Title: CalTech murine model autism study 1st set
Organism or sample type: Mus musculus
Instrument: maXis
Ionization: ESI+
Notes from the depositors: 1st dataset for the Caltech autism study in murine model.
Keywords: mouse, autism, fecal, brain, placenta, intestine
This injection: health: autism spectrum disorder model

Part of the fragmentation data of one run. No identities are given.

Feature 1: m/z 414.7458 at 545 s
118.969,0.219  136.930,0.238  163.076,0.181  367.198,0.532  371.170,0.762
371.266,0.664  380.767,0.362  412.094,0.177  413.092,0.336  414.745,1.000

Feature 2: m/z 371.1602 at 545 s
192.977,0.061  198.968,0.052  216.880,0.054  220.087,0.050  242.880,0.067
289.040,0.052  303.953,0.061  355.077,0.058  369.010,0.171  371.160,1.000

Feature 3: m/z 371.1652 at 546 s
103.018,0.061  149.043,0.081  199.943,0.081  208.938,0.059  252.147,0.057
269.168,0.059  283.267,0.059  362.259,0.065  363.269,0.059  371.161,1.000

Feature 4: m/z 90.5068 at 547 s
78.000,0.105  79.000,0.085  79.017,0.077  79.999,0.097  87.003,1.000
88.004,0.197  88.024,0.094

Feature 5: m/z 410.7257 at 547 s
162.943,0.250  172.951,0.231  341.177,0.625  362.257,0.255  362.763,0.236
367.192,0.366  371.161,1.000  371.265,0.685  371.769,0.273  383.163,0.315

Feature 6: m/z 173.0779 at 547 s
113.940,0.068  113.952,0.065  117.975,0.087  130.066,0.060  131.949,0.139
132.005,0.068  149.943,0.136  154.960,0.065  158.935,0.079  173.078,1.000

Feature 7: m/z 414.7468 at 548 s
136.928,0.268  362.257,0.230  367.192,0.397  368.202,0.189  371.164,0.303
371.262,0.842  371.767,0.334  372.165,0.208  413.246,0.183  414.746,1.000

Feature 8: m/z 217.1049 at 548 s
91.054,0.077  115.958,0.065  133.928,0.070  138.101,0.077  151.943,0.053
170.906,0.065  174.960,0.096  193.975,0.043  217.103,1.000

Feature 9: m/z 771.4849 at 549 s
117.069,0.021  171.120,0.022  184.072,0.037  419.219,0.026  626.521,0.022
627.504,0.031  685.385,0.045  767.527,0.055  769.538,0.028  771.484,1.000

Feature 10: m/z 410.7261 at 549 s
136.929,0.190  271.993,0.167  321.210,0.193  340.726,0.227  341.181,1.000
342.173,0.193  362.263,0.233  371.156,0.327  371.251,0.207  383.167,0.477

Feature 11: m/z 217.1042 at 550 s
133.933,0.065  134.928,0.063  140.035,0.063  142.955,0.116  151.938,0.146
157.985,0.078  174.956,0.075  186.140,0.070  214.924,0.053  217.103,1.000

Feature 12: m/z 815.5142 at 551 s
184.074,0.139  371.165,0.025  471.091,0.037  627.538,0.067  649.515,0.029
671.500,0.086  672.495,0.050  812.524,0.164  813.525,0.085  815.509,1.000

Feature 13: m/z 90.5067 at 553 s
77.999,0.262  82.996,0.087  83.997,0.127  87.002,1.000  88.001,0.466

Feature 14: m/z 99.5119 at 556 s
77.997,0.478  79.000,0.800  79.997,0.252  87.004,1.000  88.010,0.374
97.009,0.817  98.002,0.530

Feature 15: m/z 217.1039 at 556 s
94.901,0.104  115.963,0.137  133.930,0.146  157.009,0.125  172.021,0.104
175.987,0.137  192.973,0.096  193.994,0.137  217.103,1.000

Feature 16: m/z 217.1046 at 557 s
128.986,0.039  133.930,0.173  133.963,0.046  135.925,0.050  166.940,0.050
174.970,0.057  193.037,0.037  194.984,0.107  217.105,1.000

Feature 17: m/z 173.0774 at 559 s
109.101,0.078  123.941,0.058  130.969,0.068  131.928,0.230  131.950,0.140
133.925,0.088  149.957,0.107  150.006,0.104  170.997,0.084  173.075,1.000

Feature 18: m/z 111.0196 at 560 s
78.000,0.338  78.998,0.535  87.002,0.596  88.003,0.968  89.001,0.354
97.010,0.901  99.014,0.379  100.013,1.000  106.013,0.271  109.017,0.277

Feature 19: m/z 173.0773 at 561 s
90.902,0.110  113.007,0.107  128.002,0.114  130.061,0.114  130.949,0.132
149.942,0.249  155.951,0.050  155.969,0.085  173.076,1.000

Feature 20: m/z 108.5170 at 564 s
77.001,1.000  78.998,0.293  86.009,0.268  87.005,0.732  96.010,0.610
105.032,0.805

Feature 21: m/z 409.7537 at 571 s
124.999,0.096  183.036,0.094  288.179,0.105  295.196,0.144  340.220,0.142
341.176,1.000  342.180,0.140  371.268,0.130  399.774,0.098  409.752,0.213

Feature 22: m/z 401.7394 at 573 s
184.076,0.348  367.193,1.000  368.192,0.148  371.276,0.142  371.755,0.108
380.251,0.167  388.257,0.161  390.754,0.098  399.290,0.177  401.735,0.280

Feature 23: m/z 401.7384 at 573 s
118.919,0.132  184.074,0.334  367.194,1.000  368.188,0.242  379.250,0.199
379.755,0.177  380.248,0.130  389.259,0.319  389.750,0.125  399.305,0.417

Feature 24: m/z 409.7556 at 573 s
124.999,0.111  133.060,0.117  133.087,0.111  313.201,0.117  341.177,1.000
359.194,0.125  362.270,0.123  371.260,0.541  371.763,0.206  383.167,0.145

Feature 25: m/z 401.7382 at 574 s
154.938,0.087  184.074,0.181  367.196,1.000  368.191,0.092  381.757,0.097
388.256,0.092  389.259,0.146  390.256,0.096  399.302,0.159  401.739,0.321

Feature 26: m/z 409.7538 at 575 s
147.046,0.108  341.177,1.000  342.185,0.261  359.190,0.211  362.256,0.161
371.186,0.133  371.264,0.414  383.165,0.197  393.741,0.119  409.758,0.683

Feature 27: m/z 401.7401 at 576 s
184.070,0.146  338.193,0.113  362.268,0.151  367.197,1.000  368.201,0.149
389.257,0.317  389.762,0.126  390.251,0.191  399.310,0.213  401.741,0.310

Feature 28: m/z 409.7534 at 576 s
168.077,0.117  207.010,0.109  295.197,0.144  341.175,1.000  343.178,0.111
362.263,0.155  369.238,0.109  371.260,0.317  371.767,0.199  409.756,0.460

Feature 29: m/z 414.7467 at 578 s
210.969,0.211  355.171,0.145  356.162,0.145  362.255,0.234  362.763,0.191
367.196,1.000  371.265,0.490  371.773,0.178  380.266,0.283  414.747,0.691

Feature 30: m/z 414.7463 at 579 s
172.955,0.225  192.952,0.184  267.809,0.170  362.265,0.192  362.761,0.170
367.195,1.000  368.197,0.292  371.265,0.240  371.765,0.373  414.747,0.531

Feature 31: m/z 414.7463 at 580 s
184.067,0.261  228.974,0.181  296.127,0.190  362.258,0.482  366.902,0.217
367.193,1.000  368.193,0.177  371.263,0.646  371.764,0.319  414.751,0.708

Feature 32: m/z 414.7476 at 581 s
136.930,0.304  192.045,0.251  210.976,0.236  356.155,0.246  362.264,0.435
362.754,0.435  367.193,1.000  371.262,0.314  371.764,0.304  414.745,0.822

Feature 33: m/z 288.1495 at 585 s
77.034,0.083  105.045,0.251  145.094,0.080  184.104,0.162  194.949,0.083
248.932,0.094  268.168,0.116  276.901,0.102  286.310,0.457  288.152,1.000

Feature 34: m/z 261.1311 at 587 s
157.894,0.092  219.973,0.046  247.985,0.218  259.120,0.109  259.297,0.176
261.130,1.000

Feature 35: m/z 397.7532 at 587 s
145.016,0.173  184.076,0.317  311.298,0.279  317.185,0.361  319.193,0.245
335.188,0.178  337.203,1.000  366.199,0.168  366.905,0.197  367.191,0.163

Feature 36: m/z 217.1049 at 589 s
130.032,0.047  132.958,0.047  133.931,0.105  133.959,0.041  135.925,0.058
136.051,0.062  141.065,0.047  158.964,0.049  200.121,0.047  217.108,1.000

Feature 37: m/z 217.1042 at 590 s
133.923,0.109  135.088,0.075  154.964,0.112  156.889,0.109  162.982,0.120
175.897,0.082  187.987,0.116  200.055,0.109  210.972,0.075  217.105,1.000

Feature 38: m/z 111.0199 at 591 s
78.999,1.000  87.003,0.517  88.002,0.545  89.003,0.444  91.008,0.281
92.002,0.197  97.008,0.264  100.014,0.972  106.012,0.343  109.007,0.191

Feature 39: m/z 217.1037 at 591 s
100.992,0.065  133.933,0.145  134.899,0.053  135.924,0.099  137.028,0.077
151.950,0.135  170.963,0.089  191.971,0.067  213.101,0.058  217.105,1.000

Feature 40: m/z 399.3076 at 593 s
124.999,0.034  184.071,0.085  317.174,0.084  319.189,0.048  335.188,0.034
337.206,0.097  367.194,0.123  389.251,0.044  389.764,0.038  399.309,1.000

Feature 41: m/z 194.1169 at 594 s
75.943,0.077  102.901,0.086  134.997,0.098  135.027,0.145  135.044,0.228
151.940,0.129  153.963,0.062  154.929,0.058  170.010,0.034  194.114,1.000

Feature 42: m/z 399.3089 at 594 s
124.999,0.107  184.074,0.100  317.175,0.113  335.186,0.100  337.203,0.089
367.195,0.279  380.249,0.104  389.265,0.078  397.757,0.120  399.309,1.000

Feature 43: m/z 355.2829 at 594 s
131.085,0.056  156.889,0.060  163.006,0.053  169.950,0.062  214.116,0.062
250.942,0.051  266.288,0.071  272.876,0.053  311.228,0.051  355.279,1.000

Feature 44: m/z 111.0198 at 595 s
77.998,0.117  78.999,0.152  87.003,0.312  88.004,1.000  97.008,0.411
99.011,0.418  100.011,0.340  101.012,0.142  105.975,0.128  106.015,0.404

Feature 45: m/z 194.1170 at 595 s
89.057,0.071  99.985,0.076  135.042,0.234  141.933,0.058  171.955,0.065
172.088,0.088  194.120,1.000

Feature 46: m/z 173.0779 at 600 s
102.930,0.042  131.945,0.104  142.952,0.045  144.029,0.093  173.077,1.000

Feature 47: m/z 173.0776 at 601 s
128.983,0.093  131.067,0.096  132.934,0.139  133.077,0.111  133.930,0.155
143.095,0.105  146.987,0.093  151.938,0.093  171.105,0.099  173.077,1.000

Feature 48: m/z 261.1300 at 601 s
185.112,0.062  195.963,0.062  201.030,0.053  201.098,0.069  211.003,0.041
211.117,0.044  221.102,0.109  243.988,0.103  244.059,0.066  261.128,1.000

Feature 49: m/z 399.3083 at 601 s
184.074,0.116  317.181,0.103  320.199,0.049  335.188,0.044  337.199,0.066
338.205,0.052  367.196,0.084  389.758,0.039  397.755,0.092  399.307,1.000

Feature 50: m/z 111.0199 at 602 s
83.999,0.239  87.002,0.264  88.004,1.000  96.010,0.149  97.009,0.552
99.012,0.239  100.012,0.469  106.014,0.201  109.019,0.351  111.016,0.141

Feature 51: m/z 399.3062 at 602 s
184.072,0.113  293.178,0.047  317.180,0.245  318.185,0.073  335.188,0.109
337.204,0.098  367.195,0.106  368.196,0.048  379.252,0.059  399.308,1.000

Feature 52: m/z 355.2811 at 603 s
85.098,0.061  121.068,0.108  241.072,0.071  263.196,0.089  298.055,0.082
328.809,0.063  331.302,0.145  333.302,0.092  353.269,0.071  355.282,1.000

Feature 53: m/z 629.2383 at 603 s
164.078,0.087  228.983,0.076  261.111,0.261  378.948,0.054  409.117,0.059
411.121,0.059  479.271,0.056  626.387,0.066  627.521,0.058  629.233,1.000

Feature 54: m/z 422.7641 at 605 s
86.096,0.123  271.979,0.119  278.878,0.106  337.164,0.181  367.194,1.000
368.196,0.198  371.262,0.115  389.256,0.178  397.757,0.137  422.759,0.251

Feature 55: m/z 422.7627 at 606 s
86.098,0.212  162.947,0.098  163.019,0.184  184.075,0.140  313.210,0.080
343.190,0.083  367.195,1.000  368.195,0.164  369.204,0.075  422.762,0.576

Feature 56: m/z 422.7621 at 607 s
86.096,0.149  163.017,0.090  184.070,0.103  367.194,1.000  368.197,0.171
369.196,0.106  371.264,0.077  380.772,0.130  386.213,0.083  422.762,0.672

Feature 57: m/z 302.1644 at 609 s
77.037,0.101  105.042,0.103  112.922,0.054  115.074,0.054  119.059,0.107
182.093,0.058  197.112,0.213  198.119,0.121  284.174,0.058  302.165,1.000

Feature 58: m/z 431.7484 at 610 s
86.096,0.290  125.002,0.411  163.014,0.309  184.071,1.000  189.006,0.314
201.004,0.285  383.162,0.440  385.167,0.266  419.252,0.357  429.262,0.498

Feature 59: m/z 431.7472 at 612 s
86.096,0.376  140.990,0.220  167.008,0.324  184.072,1.000  189.004,0.235
211.024,0.242  382.172,0.376  383.170,0.477  419.256,0.239  429.258,0.303

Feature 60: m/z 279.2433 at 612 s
97.037,0.142  106.072,0.130  149.023,0.073  167.117,0.575  168.124,0.077
201.046,0.109  217.157,0.117  240.224,0.097  251.166,0.186  279.243,1.000

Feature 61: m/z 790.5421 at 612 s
184.073,1.000  185.079,0.071  603.543,0.106  605.549,0.140  649.519,0.742
650.524,0.408  651.526,0.064  787.517,0.099  788.618,0.449  790.543,0.778

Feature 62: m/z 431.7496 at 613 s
86.096,0.478  125.001,0.343  163.015,0.403  184.073,1.000  185.072,0.291
209.004,0.302  382.178,0.284  383.166,0.582  419.260,0.358  431.748,0.336

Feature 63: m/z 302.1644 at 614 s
93.060,0.092  119.057,0.161  183.099,0.161  197.106,0.332  209.104,0.087
266.959,0.064  267.109,0.061  283.174,0.268  284.129,0.077  302.166,1.000

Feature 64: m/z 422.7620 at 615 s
86.095,0.048  125.000,0.060  163.014,0.082  237.083,0.049  295.192,0.047
367.195,1.000  368.195,0.271  369.198,0.064  371.188,0.042  422.764,0.285

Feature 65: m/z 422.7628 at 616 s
86.096,0.066  163.016,0.046  184.071,0.061  367.194,1.000  368.195,0.183
371.190,0.046  422.760,0.418

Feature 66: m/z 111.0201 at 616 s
78.998,0.835  88.003,0.841  89.003,0.443  93.002,0.159  96.010,0.341
97.010,1.000  99.005,0.193  100.013,0.216  106.015,0.312  109.021,0.205

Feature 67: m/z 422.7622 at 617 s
125.000,0.090  163.013,0.133  313.202,0.049  367.192,1.000  368.196,0.155
419.253,0.052  422.762,0.350

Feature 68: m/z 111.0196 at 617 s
77.998,0.217  78.998,0.911  87.004,0.522  88.004,0.624  89.001,0.471
96.008,0.338  97.008,1.000  105.991,0.210  109.018,0.236  111.019,0.210

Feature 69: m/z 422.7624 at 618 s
86.095,0.047  125.001,0.051  184.078,0.047  331.213,0.040  367.194,1.000
368.197,0.252  419.256,0.061  422.761,0.360

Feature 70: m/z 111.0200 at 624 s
78.999,0.490  79.996,0.134  88.004,1.000  97.009,0.732  98.007,0.222
99.009,0.222  100.012,0.092  101.012,0.134  106.012,0.134  109.020,0.096

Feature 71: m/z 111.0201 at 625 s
79.000,0.198  79.999,0.236  87.005,0.217  88.004,1.000  89.002,0.292
95.999,0.131  97.011,0.438  98.005,0.120  99.019,0.139  100.017,0.247

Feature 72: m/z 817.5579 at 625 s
86.096,0.060  125.002,0.042  184.073,1.000  185.075,0.060  478.331,0.078
645.494,0.049  769.477,0.090  770.478,0.041  806.571,0.223  807.574,0.078

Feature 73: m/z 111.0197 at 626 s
78.999,0.596  88.005,0.489  93.002,0.204  97.009,1.000  98.001,0.247
100.013,0.796  101.013,0.306  102.889,0.183  106.013,0.285  109.019,0.485

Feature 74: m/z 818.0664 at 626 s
146.983,0.076  184.074,1.000  185.077,0.072  478.327,0.056  550.326,0.109
645.484,0.096  769.486,0.081  806.582,0.187  807.580,0.104  808.588,0.086

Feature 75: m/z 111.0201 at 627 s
78.996,0.754  88.005,1.000  89.002,0.363  91.006,0.188  93.001,0.230
97.010,0.742  98.018,0.242  99.012,0.266  100.014,0.562  109.019,0.352

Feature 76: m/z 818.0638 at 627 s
125.001,0.088  146.980,0.107  184.074,1.000  478.322,0.069  550.328,0.074
645.485,0.102  646.496,0.048  675.525,0.054  806.573,0.241  807.574,0.157

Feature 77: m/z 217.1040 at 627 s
131.060,0.117  156.080,0.089  161.982,0.055  177.087,0.122  191.991,0.073
192.974,0.057  207.129,0.099  210.986,0.036  217.103,1.000

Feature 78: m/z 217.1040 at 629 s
86.095,0.067  97.063,0.067  133.931,0.049  142.055,0.031  176.979,0.082
199.995,0.031  217.105,1.000

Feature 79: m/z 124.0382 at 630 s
115.965,0.025  124.038,1.000

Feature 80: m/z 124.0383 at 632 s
115.962,0.014  124.039,1.000

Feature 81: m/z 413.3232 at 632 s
224.965,0.050  294.144,0.052  337.203,0.054  351.218,0.063  360.221,0.081
369.219,0.052  371.268,0.068  410.727,0.063  411.352,0.043  413.321,1.000

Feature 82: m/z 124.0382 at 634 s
83.059,0.027  124.040,1.000

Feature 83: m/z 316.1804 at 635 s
91.053,0.081  119.058,0.078  180.080,0.049  182.093,0.046  197.122,0.089
209.106,0.075  211.125,0.210  212.128,0.039  314.311,0.032  316.183,1.000

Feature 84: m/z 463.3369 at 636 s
171.137,1.000  172.138,0.181  197.120,0.083  239.153,0.114  267.144,0.098
356.263,0.083  364.205,0.079  367.205,0.086  371.229,0.130  414.192,0.108

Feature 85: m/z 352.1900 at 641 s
240.065,0.807  241.069,0.112  352.190,1.000

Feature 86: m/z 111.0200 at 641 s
79.995,0.114  83.997,0.180  88.003,0.585  89.007,0.183  93.004,0.118
97.009,1.000  97.999,0.121  100.013,0.291  109.021,0.301  111.021,0.186

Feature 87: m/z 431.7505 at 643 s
86.096,0.733  124.999,0.399  155.989,0.302  163.014,0.712  178.998,0.438
181.021,0.374  184.075,1.000  191.034,0.342  382.170,0.505  385.167,0.377

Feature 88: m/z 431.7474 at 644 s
86.096,0.467  140.984,0.284  163.012,0.410  166.059,0.305  181.022,0.305
184.074,1.000  198.996,0.245  231.068,0.251  382.166,0.404  419.256,0.341

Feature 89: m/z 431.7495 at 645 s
124.999,0.308  163.015,0.186  184.072,1.000  237.042,0.156  368.140,0.149
382.166,0.255  383.175,0.191  385.163,0.245  387.166,0.141  419.255,0.161

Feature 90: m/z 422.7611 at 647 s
86.094,0.062  163.016,0.070  367.195,1.000  368.199,0.226  369.202,0.051
422.763,0.538

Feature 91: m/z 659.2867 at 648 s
221.141,0.175  254.159,0.233  276.165,0.139  290.165,0.157  417.234,0.148
442.364,0.148  478.348,0.139  639.291,0.139  642.981,0.184  659.285,1.000

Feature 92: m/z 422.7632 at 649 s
367.194,1.000  368.195,0.228  369.198,0.066  419.258,0.093  422.765,0.306

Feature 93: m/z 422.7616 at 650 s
86.096,0.047  125.000,0.056  133.034,0.049  163.016,0.079  184.073,0.079
313.207,0.080  367.193,1.000  368.199,0.330  385.208,0.047  422.763,0.187

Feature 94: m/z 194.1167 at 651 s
135.044,0.240  136.085,0.055  150.030,0.084  154.034,0.068  194.119,1.000

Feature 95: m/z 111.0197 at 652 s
77.998,0.199  78.999,0.527  88.005,0.986  89.000,0.308  97.009,1.000
98.006,0.233  100.011,0.247  109.018,0.384

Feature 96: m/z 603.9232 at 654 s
89.058,0.231  133.086,0.161  166.091,0.167  177.109,0.187  483.794,0.161
592.935,0.324  595.395,0.171  595.921,0.154  601.443,0.294  603.919,1.000

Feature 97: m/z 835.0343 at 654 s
184.073,0.888  478.328,0.417  550.332,0.447  647.493,0.201  648.495,0.229
772.493,0.214  830.562,0.255  831.566,1.000  832.582,0.334  835.034,0.450

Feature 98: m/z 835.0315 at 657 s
184.073,1.000  478.327,0.695  479.339,0.221  550.328,0.495  551.334,0.324
647.495,0.237  648.488,0.236  831.565,0.618  832.584,0.337  835.032,0.354

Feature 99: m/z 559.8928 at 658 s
89.061,0.192  221.141,0.133  232.129,0.108  374.093,0.092  529.864,0.120
549.403,0.215  551.385,0.406  551.876,0.219  557.416,0.147  559.893,1.000

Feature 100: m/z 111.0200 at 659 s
78.999,0.429  83.997,0.120  87.003,0.092  88.004,0.694  97.010,1.000
98.006,0.175  100.012,0.361  106.014,0.154  107.013,0.089  109.014,0.094
